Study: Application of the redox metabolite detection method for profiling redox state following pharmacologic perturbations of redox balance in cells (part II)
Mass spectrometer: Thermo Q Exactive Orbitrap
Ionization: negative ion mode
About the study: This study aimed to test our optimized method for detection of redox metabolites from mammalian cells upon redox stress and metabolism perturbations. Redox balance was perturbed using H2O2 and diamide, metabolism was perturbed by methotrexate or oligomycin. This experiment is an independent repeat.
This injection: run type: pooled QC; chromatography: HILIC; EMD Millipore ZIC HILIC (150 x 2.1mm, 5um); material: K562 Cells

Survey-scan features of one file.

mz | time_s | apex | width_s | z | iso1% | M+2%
83.014 | 199 | 4.4e4 | 9 | - | - | -
458.943 | 199 | 4.1e4 | 11 | - | - | -
225.186 | 199 | 4.0e4 | 7 | - | - | -
493.998 | 199 | 3.4e4 | 7 | - | - | -
242.013 | 200 | 4.8e4 | 11 | - | - | -
398.952 | 201 | 3.7e5 | 17 | - | - | -
448.966 | 201 | 2.0e5 | 24 | - | - | -
400.949 | 201 | 1.3e5 | 18 | 1 | 10 | -
75.009 | 201 | 9.4e4 | 97 | - | - | -
101.024 | 201 | 9.2e4 | 91 | - | - | -
204.981 | 201 | 9.1e4 | 11 | - | - | -
199.000 | 201 | 8.9e4 | 80 | - | - | -
107.050 | 201 | 6.3e4 | 28 | - | - | -
99.045 | 201 | 5.5e4 | 13 | - | - | -
110.981 | 201 | 4.5e4 | 13 | - | - | -
393.990 | 201 | 4.3e4 | 11 | - | - | -
416.013 | 201 | 4.1e4 | 4 | - | - | -
327.181 | 201 | 4.1e4 | 15 | - | - | -
105.960 | 201 | 4.0e4 | 13 | - | - | -
308.964 | 201 | 3.6e4 | 9 | - | - | -
320.913 | 201 | 3.6e4 | 4 | - | - | -
321.985 | 201 | 3.5e4 | 9 | - | - | -
488.912 | 203 | 2.7e5 | 24 | 1 | 14 | -
151.964 | 203 | 2.0e5 | 30 | - | - | -
150.986 | 203 | 1.5e5 | 15 | - | - | -
167.994 | 203 | 1.2e5 | 11 | - | - | -
71.014 | 203 | 9.3e4 | 11 | - | - | -
88.004 | 203 | 6.4e4 | 43 | - | - | -
294.135 | 203 | 5.7e4 | 14 | - | - | -
280.207 | 203 | 4.7e4 | 9 | - | - | -
232.119 | 203 | 4.1e4 | 13 | - | - | -
283.256 | 203 | 4.0e4 | 9 | - | - | -
554.885 | 204 | 8.1e4 | 11 | - | - | -
694.894 | 204 | 6.9e4 | 12 | - | - | -
124.992 | 205 | 3.2e5 | 11 | - | - | -
116.960 | 205 | 1.1e5 | 85 | - | - | -
229.130 | 205 | 7.3e4 | 18 | - | - | -
151.993 | 205 | 7.0e4 | 13 | - | - | -
352.106 | 205 | 6.6e4 | 16 | - | - | -
105.022 | 205 | 5.9e4 | 9 | - | - | -
660.010 | 205 | 5.7e4 | 12 | - | - | -
422.941 | 205 | 5.4e4 | 9 | - | - | -
575.092 | 205 | 4.9e4 | 9 | - | - | -
267.233 | 205 | 4.8e4 | 13 | - | - | -
242.221 | 205 | 4.1e4 | 6 | - | - | -
230.138 | 205 | 3.8e4 | 4 | - | - | -
114.968 | 208 | 2.4e5 | 6 | - | - | -
145.051 | 208 | 1.7e5 | 13 | - | - | -
200.966 | 208 | 1.3e5 | 13 | - | - | -
122.007 | 208 | 1.2e5 | 13 | - | - | -
267.091 | 208 | 9.3e4 | 12 | - | - | -
399.956 | 208 | 7.1e4 | 13 | - | - | -
672.911 | 208 | 6.8e4 | 15 | - | - | -
524.867 | 208 | 6.5e4 | 11 | - | - | -
236.106 | 208 | 5.4e4 | 6 | - | - | -
426.882 | 209 | 4.9e4 | 6 | - | - | -
528.859 | 210 | 2.6e5 | 19 | - | - | -
109.987 | 210 | 1.7e5 | 9 | - | - | -
686.207 | 210 | 1.1e5 | 11 | - | - | -
405.934 | 210 | 8.6e4 | 9 | - | - | -
342.599 | 210 | 8.5e4 | 6 | - | - | -
298.156 | 210 | 7.3e4 | 9 | - | - | -
504.885 | 210 | 6.9e4 | 11 | - | - | -
255.089 | 211 | 1.6e5 | 23 | - | - | -
898.850 | 212 | 4.6e5 | 15 | - | - | -
351.103 | 212 | 3.6e5 | 27 | - | - | -
223.985 | 212 | 3.0e5 | 18 | - | - | -
449.922 | 212 | 2.3e5 | 16 | - | - | -
153.988 | 212 | 1.9e5 | 9 | - | - | -
450.915 | 212 | 1.8e5 | 18 | - | - | -
426.993 | 212 | 1.5e5 | 15 | - | - | -
99.009 | 212 | 1.2e5 | 93 | - | - | -
262.962 | 212 | 6.3e4 | 4 | - | - | -
184.952 | 214 | 3.9e5 | 17 | - | - | -
113.960 | 214 | 2.8e5 | 17 | - | - | -
431.932 | 214 | 2.4e5 | 11 | - | - | -
153.987 | 214 | 2.3e5 | 17 | - | - | -
108.995 | 214 | 2.3e5 | 19 | - | - | -
229.135 | 214 | 2.1e5 | 5 | - | - | -
150.056 | 214 | 2.0e5 | 11 | - | - | -
83.991 | 214 | 2.0e5 | 13 | - | - | -
308.960 | 214 | 1.5e5 | 15 | - | - | -
92.998 | 214 | 1.4e5 | 11 | - | - | -
250.145 | 214 | 1.3e5 | 9 | - | - | -
322.981 | 214 | 1.1e5 | 15 | - | - | -
464.893 | 214 | 1.0e5 | 17 | - | - | -
258.977 | 214 | 9.0e4 | 11 | - | - | -
529.861 | 214 | 8.4e4 | 9 | - | - | -
89.024 | 216 | 4.3e5 | 136 | - | - | -
155.963 | 216 | 4.1e5 | 19 | - | - | -
109.983 | 216 | 3.5e5 | 21 | - | - | -
404.930 | 216 | 3.5e5 | 20 | - | - | -
106.736 | 216 | 3.4e5 | 17 | - | - | -
152.982 | 216 | 3.4e5 | 13 | - | - | -
153.007 | 216 | 3.3e5 | 19 | - | - | -
148.997 | 216 | 2.0e5 | 9 | - | - | -
125.997 | 216 | 1.9e5 | 19 | - | - | -
126.990 | 216 | 1.5e5 | 13 | - | - | -
899.852 | 216 | 1.5e5 | 15 | - | - | -
426.899 | 218 | 4.4e5 | 18 | - | - | -
155.976 | 218 | 3.8e5 | 15 | - | - | -
92.014 | 218 | 3.6e5 | 17 | - | - | -
427.171 | 218 | 2.2e5 | 17 | - | - | -
268.046 | 218 | 2.0e5 | 14 | - | - | -
80.980 | 218 | 1.8e5 | 15 | - | - | -
155.988 | 218 | 1.7e5 | 11 | - | - | -
223.028 | 218 | 1.4e5 | 10 | - | - | -
200.956 | 218 | 1.3e5 | 9 | - | - | -
263.955 | 218 | 1.3e5 | 9 | - | - | -
375.940 | 218 | 1.2e5 | 11 | - | - | -
426.699 | 218 | 1.1e5 | 21 | - | - | -
73.030 | 220 | 4.2e5 | 37 | - | - | -
342.097 | 220 | 2.7e5 | 8 | - | - | -
302.967 | 220 | 2.2e5 | 21 | - | - | -
293.953 | 220 | 1.9e5 | 11 | - | - | -
335.947 | 220 | 1.8e5 | 15 | - | - | -
638.028 | 220 | 1.4e5 | 18 | - | - | -
98.991 | 220 | 1.2e5 | 9 | - | - | -
427.910 | 221 | 1.2e5 | 17 | - | - | -
177.023 | 222 | 4.5e5 | 13 | - | - | -
153.989 | 222 | 3.3e5 | 9 | - | - | -
108.975 | 222 | 2.1e5 | 15 | - | - | -
426.985 | 222 | 2.1e5 | 15 | - | - | -
95.014 | 222 | 2.0e5 | 17 | - | - | -
144.959 | 222 | 1.4e5 | 9 | - | - | -
187.960 | 225 | 3.9e5 | 19 | - | - | -
279.233 | 225 | 1.8e5 | 4 | - | - | -
238.128 | 225 | 1.4e5 | 4 | - | - | -
269.249 | 225 | 1.1e5 | 4 | - | - | -
326.188 | 227 | 1.7e5 | 6 | - | - | -
685.205 | 271 | 3.9e5 | 6 | - | - | -
227.202 | 273 | 4.3e5 | 85 | - | - | -
322.989 | 273 | 3.3e5 | 6 | - | - | -
417.951 | 273 | 3.0e5 | 23 | - | - | -
606.054 | 273 | 2.6e5 | 4 | - | - | -
394.885 | 276 | 2.4e5 | 11 | - | - | -
496.888 | 276 | 1.6e5 | 17 | - | - | -
199.171 | 278 | 4.2e5 | 232 | - | - | -
495.893 | 278 | 3.6e5 | 25 | - | - | -
372.957 | 278 | 3.0e5 | 30 | - | - | -
584.978 | 278 | 2.6e5 | 9 | - | - | -
261.990 | 278 | 2.4e5 | 4 | - | - | -
256.974 | 278 | 1.8e5 | 11 | - | - | -
89.024 | 280 | 4.4e5 | 39 | - | - | -
171.103 | 280 | 3.4e5 | 126 | - | - | -
339.201 | 282 | 3.8e5 | 78 | - | - | -
154.963 | 282 | 3.2e5 | 11 | - | - | -
225.997 | 282 | 3.2e5 | 4 | - | - | -
394.916 | 282 | 3.0e5 | 9 | - | - | -
382.965 | 282 | 2.5e5 | 9 | - | - | -
256.237 | 282 | 2.2e5 | 11 | - | - | -
394.878 | 282 | 1.9e5 | 18 | - | - | -
342.097 | 282 | 1.8e5 | 13 | - | - | -
259.963 | 282 | 1.2e5 | 10 | - | - | -
307.004 | 283 | 1.8e5 | 15 | - | - | -
147.045 | 284 | 3.5e5 | 15 | - | - | -
123.999 | 284 | 3.0e5 | 9 | - | - | -
432.921 | 284 | 1.7e5 | 6 | - | - | -
239.141 | 284 | 1.7e5 | 11 | - | - | -
343.968 | 284 | 1.4e5 | 18 | - | - | -
586.994 | 286 | 2.5e5 | 16 | - | - | -
395.015 | 286 | 1.7e5 | 11 | - | - | -
418.942 | 286 | 1.1e5 | 15 | - | - | -
340.204 | 286 | 1.1e5 | 9 | - | - | -
238.128 | 286 | 1.1e5 | 4 | - | - | -
144.067 | 288 | 4.1e5 | 11 | - | - | -
101.061 | 288 | 2.9e5 | 211 | - | - | -
138.002 | 288 | 1.9e5 | 9 | - | - | -
297.244 | 288 | 1.0e5 | 9 | - | - | -
257.960 | 288 | 9.9e4 | 11 | - | - | -
367.006 | 288 | 9.0e4 | 15 | - | - | -
205.160 | 291 | 3.1e5 | 9 | - | - | -
297.153 | 291 | 1.9e5 | 13 | - | - | -
269.249 | 291 | 9.7e4 | 9 | - | - | -
118.005 | 293 | 2.0e5 | 82 | - | - | -
142.051 | 293 | 1.8e5 | 13 | - | - | -
249.150 | 293 | 1.6e5 | 10 | - | - | -
241.217 | 293 | 1.5e5 | 40 | - | - | -
115.040 | 293 | 1.4e5 | 80 | - | - | -
199.022 | 293 | 1.4e5 | 19 | - | - | -
154.088 | 293 | 1.2e5 | 69 | - | - | -
133.087 | 293 | 9.5e4 | 9 | - | - | -
84.332 | 295 | 3.1e5 | 22 | - | - | -
200.010 | 295 | 3.0e5 | 19 | - | - | -
84.331 | 295 | 2.4e5 | 22 | - | - | -
530.019 | 295 | 1.7e5 | 9 | - | - | -
326.188 | 295 | 1.6e5 | 22 | - | - | -
216.088 | 295 | 1.3e5 | 13 | - | - | -
531.944 | 295 | 1.2e5 | 13 | - | - | -
94.996 | 295 | 1.1e5 | 11 | - | - | -
336.328 | 295 | 1.1e5 | 51 | - | - | -
625.952 | 295 | 9.0e4 | 26 | - | - | -
108.004 | 295 | 8.8e4 | 22 | - | - | -
395.053 | 295 | 7.7e4 | 15 | - | - | -
157.012 | 295 | 7.3e4 | 9 | - | - | -
270.043 | 296 | 2.9e5 | 18 | - | - | -
129.092 | 297 | 3.2e5 | 276 | - | - | -
362.970 | 297 | 2.7e5 | 20 | - | - | -
95.014 | 297 | 2.6e5 | 19 | - | - | -
93.035 | 297 | 1.7e5 | 58 | - | - | -
